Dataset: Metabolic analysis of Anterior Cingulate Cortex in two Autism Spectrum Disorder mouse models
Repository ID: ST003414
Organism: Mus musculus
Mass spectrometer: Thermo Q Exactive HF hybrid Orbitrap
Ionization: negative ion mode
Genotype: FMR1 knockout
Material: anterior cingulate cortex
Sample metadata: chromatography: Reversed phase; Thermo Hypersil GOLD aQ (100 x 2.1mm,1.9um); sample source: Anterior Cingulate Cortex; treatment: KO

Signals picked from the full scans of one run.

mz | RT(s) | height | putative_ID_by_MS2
256.6609 | 896 | 1.6e6 |
253.8170 | 896 | 1.3e6 |
302.2913 | 896 | 1.3e6 |
435.2526 | 897 | 1.5e6 | LPA 18:1, C21H41O7P [M-H]-
794.5727 | 898 | 2.2e6 | PE 40:4, C45H82NO8P [M-H]-
395.2296 | 899 | 2.8e7 | C18H35O9-
281.3274 | 899 | 3.3e6 |
355.2648 | 900 | 6.2e6 |
389.2916 | 900 | 3.9e6 |
281.2625 | 901 | 1.4e7 |
280.2651 | 901 | 6.4e6 |
429.1962 | 901 | 2.0e6 |
263.0348 | 901 | 1.9e6 |
281.1582 | 902 | 1.1e7 |
617.4651 | 902 | 7.9e6 |
219.0275 | 902 | 3.9e6 |
262.0387 | 902 | 2.9e6 |
217.0351 | 902 | 2.5e6 |
220.0273 | 902 | 2.3e6 |
221.0233 | 902 | 2.0e6 |
261.0415 | 902 | 1.7e6 |
335.2570 | 902 | 1.6e6 |
279.6117 | 902 | 1.5e6 |
381.1744 | 903 | 7.6e6 |
585.4875 | 903 | 6.4e6 | C36H66NaO4-
218.0315 | 903 | 5.0e6 |
363.2525 | 903 | 4.7e6 |
415.2652 | 903 | 3.0e6 |
414.2692 | 903 | 2.0e6 |
603.4496 | 903 | 1.7e6 |
902.6817 | 903 | 1.4e6 |
281.2485 | 903 | 2.1e9 |
563.5054 | 903 | 1.1e7 |
343.2666 | 903 | 3.2e6 |
829.6621 | 903 | 2.4e6 |
282.6839 | 903 | 2.2e6 |
279.8237 | 903 | 2.0e6 |
907.6384 | 903 | 1.6e6 |
471.2102 | 903 | 1.5e6 |
387.2731 | 904 | 3.8e6 |
282.9080 | 904 | 1.8e6 |
279.6033 | 904 | 1.8e6 |
457.2114 | 904 | 1.4e6 |
386.2771 | 904 | 2.0e6 |
569.4791 | 904 | 1.4e6 |
635.5036 | 904 | 1.3e6 |
331.2647 | 905 | 2.3e8 |
599.3216 | 906 | 3.4e6 | LPI 18:0, C27H53O12P [M-H]-
437.2895 | 906 | 1.5e6 |
347.2435 | 906 | 1.4e6 |
748.5297 | 908 | 1.4e6 | C43H76NO7P [M-H]-
524.3005 | 910 | 3.7e6 | LPS 18:0, C24H48NO9P [M-H]-
269.2491 | 911 | 8.1e6 |
480.3107 | 911 | 4.0e6 |
160.9360 | 911 | 3.7e6 |
307.2648 | 913 | 2.4e7 |
834.5321 | 913 | 5.3e6 | PS 40:6, C46H78NO10P [M-H]-
885.5524 | 913 | 2.0e6 | PI 38:4, C47H83O13P [M-H]-
744.5573 | 914 | 1.6e6 |
243.2154 | 915 | 2.2e6 |
343.1409 | 915 | 2.2e6 |
357.2806 | 917 | 1.3e6 |
295.2648 | 918 | 3.5e6 |
582.3790 | 919 | 3.1e6 | LPC 18:0, C26H54NO7P [M+CH3COO]-
790.5414 | 925 | 7.0e6 | C45H78NO8P [M-H]-
333.2807 | 925 | 1.8e6 |
607.4264 | 926 | 9.4e6 |
283.2644 | 927 | 2.1e8 |
453.2540 | 927 | 2.1e6 | C21H41O8S-
417.3232 | 929 | 2.4e6 |
309.2805 | 934 | 1.8e7 |
766.5413 | 947 | 6.0e6 |
789.6150 | 953 | 3.2e6 | C43H86N2O8P-
917.4813 | 954 | 4.1e6 |
794.5856 | 956 | 1.5e6 |
792.5778 | 958 | 1.2e7 |
808.5734 | 958 | 1.4e6 |
685.4041 | 959 | 3.7e6 |
625.3828 | 959 | 2.6e6 |
892.6099 | 961 | 2.1e6 | C48H84NO8P [M+CH3COO]-
857.5210 | 963 | 3.4e6 |
762.5094 | 969 | 1.4e7 | PE 38:6, C43H74NO8P [M-H]-
337.3119 | 969 | 1.6e6 |
639.3985 | 969 | 1.6e6 |
547.4050 | 971 | 2.2e6 |
818.5925 | 972 | 2.6e7 |
834.5888 | 973 | 3.5e6 |
778.5781 | 973 | 1.7e6 | C45H82NO7P [M-H]-
673.4829 | 973 | 1.3e6 | PA 34:1, C37H71O8P [M-H]-
774.5464 | 975 | 3.5e6 |
846.6251 | 976 | 7.7e6 | PC 36:1, C44H86NO8P [M+CH3COO]-
883.5365 | 976 | 2.9e6 | PI 38:5, C47H81O13P [M-H]-
788.5253 | 982 | 4.2e6 | PE 40:7, C45H76NO8P [M-H]-
738.5102 | 982 | 4.2e6 | PE 36:4, C41H74NO8P [M-H]-
868.6103 | 982 | 3.0e6 | PC 38:4, C46H84NO8P [M+CH3COO]-
622.5430 | 983 | 4.3e6 | C38H72NO5-
562.5216 | 983 | 3.2e6 | C36H68NO3-
864.5771 | 990 | 1.8e7 | PC 38:6, C46H80NO8P [M+CH3COO]-
880.5735 | 990 | 2.2e6 |
844.6097 | 992 | 1.9e6 | PC 36:2, C44H84NO8P [M+CH3COO]-
750.5467 | 993 | 1.4e6 | C43H78NO7P [M-H]-
764.5242 | 996 | 3.9e6 | PE 38:5, C43H76NO8P [M-H]-
834.5314 | 999 | 2.4e6 | PS 40:6, C46H78NO10P [M-H]-
746.5150 | 1000 | 7.9e6 |
790.5628 | 1003 | 5.0e6 |
890.5941 | 1004 | 2.9e6 | PC 40:7, C48H82NO8P [M+CH3COO]-
840.5778 | 1006 | 1.1e7 |
